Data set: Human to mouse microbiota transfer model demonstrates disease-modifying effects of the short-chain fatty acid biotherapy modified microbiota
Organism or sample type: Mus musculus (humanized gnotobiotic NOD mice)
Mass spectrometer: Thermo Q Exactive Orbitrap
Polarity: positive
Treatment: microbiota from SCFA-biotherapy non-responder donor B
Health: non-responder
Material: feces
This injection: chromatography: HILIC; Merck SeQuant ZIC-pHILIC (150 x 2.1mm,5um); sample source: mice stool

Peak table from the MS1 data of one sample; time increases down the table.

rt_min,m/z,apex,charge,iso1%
13.99,373.173,5.4e6,-,-
13.99,300.192,1.7e6,-,-
13.99,193.070,1.2e6,-,-
14.01,232.118,4.1e6,-,-
14.01,322.139,1.9e6,-,-
14.01,162.113,1.5e6,-,-
14.01,205.069,1.1e6,-,-
14.01,235.101,1.1e6,-,-
14.03,382.197,1.3e6,-,-
14.04,217.617,1.5e6,-,-
14.04,237.117,1.3e6,-,-
14.06,246.182,3.1e6,-,-
14.06,208.611,2.9e6,-,-
14.06,393.151,2.6e6,-,-
14.06,277.104,2.6e6,-,-
14.06,434.225,2.1e6,-,-
14.06,261.145,1.4e6,-,-
14.07,246.109,3.7e6,-,-
14.07,314.124,1.5e6,-,-
14.07,416.213,9.9e5,-,-
14.09,219.603,1.2e6,-,-
14.09,349.161,1.2e6,-,-
14.09,188.103,1.0e6,-,-
14.10,368.156,3.1e6,-,-
14.10,347.181,2.1e6,1,20
14.10,348.127,1.5e6,-,-
14.10,420.161,1.2e6,-,-
14.10,260.113,1.1e6,-,-
14.12,382.171,2.5e6,-,-
14.12,178.072,2.3e6,-,-
14.12,210.098,1.9e6,-,-
14.12,474.174,1.8e6,-,-
14.12,233.064,1.8e6,-,-
14.12,232.082,1.7e6,-,-
14.12,327.152,1.6e6,-,-
14.12,362.156,1.5e6,-,-
14.12,387.189,1.3e6,-,-
14.12,215.053,1.3e6,-,-
14.12,319.163,1.2e6,-,-
14.12,369.188,1.2e6,-,-
14.12,416.155,1.2e6,-,-
14.13,209.093,3.8e6,-,-
14.13,218.103,3.1e6,-,-
14.13,227.064,1.9e6,-,-
14.13,335.145,1.0e6,-,-
14.15,219.135,5.4e6,1,12
14.15,326.171,1.5e6,-,-
14.15,258.218,1.4e6,-,-
14.15,278.088,1.1e6,-,-
14.16,225.116,2.6e6,-,-
14.16,223.093,2.5e6,-,-
14.16,245.114,2.4e6,-,-
14.18,276.193,3.2e6,-,-
14.18,406.219,2.2e6,-,-
14.18,245.075,1.9e6,-,-
14.18,294.167,1.5e6,-,-
14.19,353.171,2.0e6,1,36
14.22,233.114,2.2e6,-,-
14.22,313.137,2.2e6,1,30
14.22,409.182,1.9e6,-,-
14.24,389.168,2.4e6,-,-
14.24,379.151,1.5e6,-,-
14.24,345.165,1.4e6,-,-
14.25,271.129,3.0e6,-,-
14.25,174.088,2.8e6,-,-
14.25,341.170,1.8e6,-,-
14.25,263.124,1.8e6,-,-
14.25,426.199,1.7e6,-,-
14.25,486.183,1.3e6,-,-
14.25,317.097,1.2e6,-,-
14.25,423.225,1.1e6,-,-
14.27,241.119,1.8e6,-,-
14.27,190.119,1.6e6,-,-
14.27,391.182,1.3e6,-,-
14.27,338.159,1.2e6,-,-
14.27,430.183,1.0e6,-,-
14.27,394.210,9.8e5,-,-
14.28,379.183,4.8e6,-,-
14.28,401.167,1.1e6,-,-
14.30,228.051,3.8e6,-,-
14.30,220.082,3.4e6,-,-
14.30,386.192,2.6e6,-,-
14.30,490.217,1.1e6,-,-
14.30,127.123,1.0e6,-,-
14.30,296.197,1.0e6,-,-
14.31,318.131,3.1e6,-,-
14.31,278.151,3.1e6,-,-
14.31,417.190,2.7e6,1,33
14.31,285.157,1.6e6,-,-
14.31,321.130,1.2e6,-,-
14.31,661.995,1.0e6,-,-
14.33,154.098,1.5e6,-,-
14.33,312.130,1.5e6,-,-
14.35,302.170,3.2e6,-,-
14.35,150.076,1.7e6,-,-
14.35,348.145,1.6e6,-,-
14.35,296.117,1.6e6,-,-
14.35,255.098,1.3e6,-,-
14.36,253.111,4.2e6,-,-
14.36,384.213,3.5e6,-,-
14.36,273.108,2.8e6,-,-
14.36,352.187,2.0e6,-,-
14.36,333.166,1.7e6,-,-
14.36,277.090,1.2e6,-,-
14.36,344.181,1.2e6,-,-
14.36,387.192,1.0e6,-,-
14.38,365.183,1.7e6,-,-
14.38,359.157,1.7e6,-,-
14.38,88.039,1.4e6,-,-
14.38,181.050,1.2e6,-,-
14.39,311.161,2.7e6,-,-
14.39,466.230,1.8e6,-,-
14.39,333.143,1.2e6,-,-
14.39,472.160,1.0e6,-,-
14.41,212.054,4.3e6,-,-
14.41,277.149,1.5e6,-,-
14.41,408.115,1.2e6,-,-
14.41,325.176,1.1e6,-,-
14.42,256.093,4.5e6,-,-
14.42,308.154,4.2e6,-,-
14.42,302.154,2.1e6,-,-
14.42,398.204,2.1e6,-,-
14.42,240.143,1.2e6,-,-
14.42,376.172,1.0e6,-,-
14.44,172.061,3.5e6,-,-
14.44,279.156,2.0e6,-,-
14.44,286.148,1.5e6,-,-
14.44,332.161,1.2e6,-,-
14.45,313.115,3.5e6,-,-
14.45,309.129,3.5e6,1,18
14.45,329.171,3.4e6,-,-
14.47,159.077,3.7e6,-,-
14.47,300.131,1.9e6,-,-
14.47,324.156,1.7e6,-,-
14.47,323.146,1.3e6,-,-
14.47,432.173,1.3e6,-,-
14.47,187.059,1.2e6,-,-
14.48,251.112,5.4e6,-,-
14.48,337.213,1.1e6,-,-
14.48,218.066,1.0e6,-,-
14.50,249.145,2.0e6,-,-
14.51,448.194,1.6e6,-,-
14.53,268.104,4.2e6,-,-
14.53,355.186,1.6e6,-,-
14.53,254.124,1.1e6,-,-
14.54,125.076,4.1e6,-,-
14.54,457.253,4.0e6,-,-
14.54,371.182,1.6e6,-,-
14.54,222.134,1.5e6,-,-
14.54,161.092,1.4e6,-,-
14.54,367.171,1.4e6,-,-
14.54,228.098,1.1e6,-,-
14.54,385.216,1.0e6,-,-
14.56,110.071,3.8e6,-,-
14.56,296.100,3.6e6,-,-
14.56,250.093,1.9e6,-,-
14.56,421.146,1.9e6,-,-
14.57,236.186,2.5e6,-,-
14.57,440.218,1.3e6,-,-
14.57,229.106,1.2e6,-,-
14.57,303.119,1.1e6,-,-
14.57,133.080,9.9e5,-,-
14.59,208.072,3.3e6,-,-
14.59,165.088,2.4e6,-,-
14.59,304.139,1.4e6,-,-
14.59,344.198,1.1e6,-,-
14.59,560.712,1.1e6,-,-
14.60,157.080,4.3e6,-,-
14.60,253.119,3.8e6,-,-
14.60,178.108,2.3e6,-,-
14.60,431.167,1.7e6,-,-
14.60,428.181,1.1e6,-,-
14.60,234.109,9.8e5,-,-
14.62,434.167,1.6e6,-,-
14.62,148.048,1.2e6,-,-
14.62,262.092,1.1e6,-,-
14.63,343.199,2.7e6,-,-
14.63,218.114,1.7e6,-,-
14.65,203.103,3.3e6,1,20
14.65,292.139,2.2e6,-,-
14.65,272.112,1.8e6,-,-
14.65,364.188,1.6e6,-,-
14.65,293.171,1.6e6,-,-
14.65,280.103,1.4e6,-,-
14.66,266.154,2.1e6,-,-
14.66,398.193,2.1e6,-,-
14.66,166.087,1.5e6,-,-
14.66,385.124,1.4e6,-,-
14.66,380.156,1.3e6,-,-
14.68,134.081,3.9e6,-,-
14.68,180.087,3.9e6,-,-
14.68,411.170,1.1e6,-,-
14.68,420.199,1.1e6,-,-
14.68,344.156,1.0e6,-,-
14.69,129.066,4.1e6,-,-
14.69,427.183,3.5e6,-,-
14.69,318.150,2.2e6,-,-
14.69,202.072,1.7e6,-,-
14.71,390.163,9.8e5,-,-
14.72,216.098,1.9e6,-,-
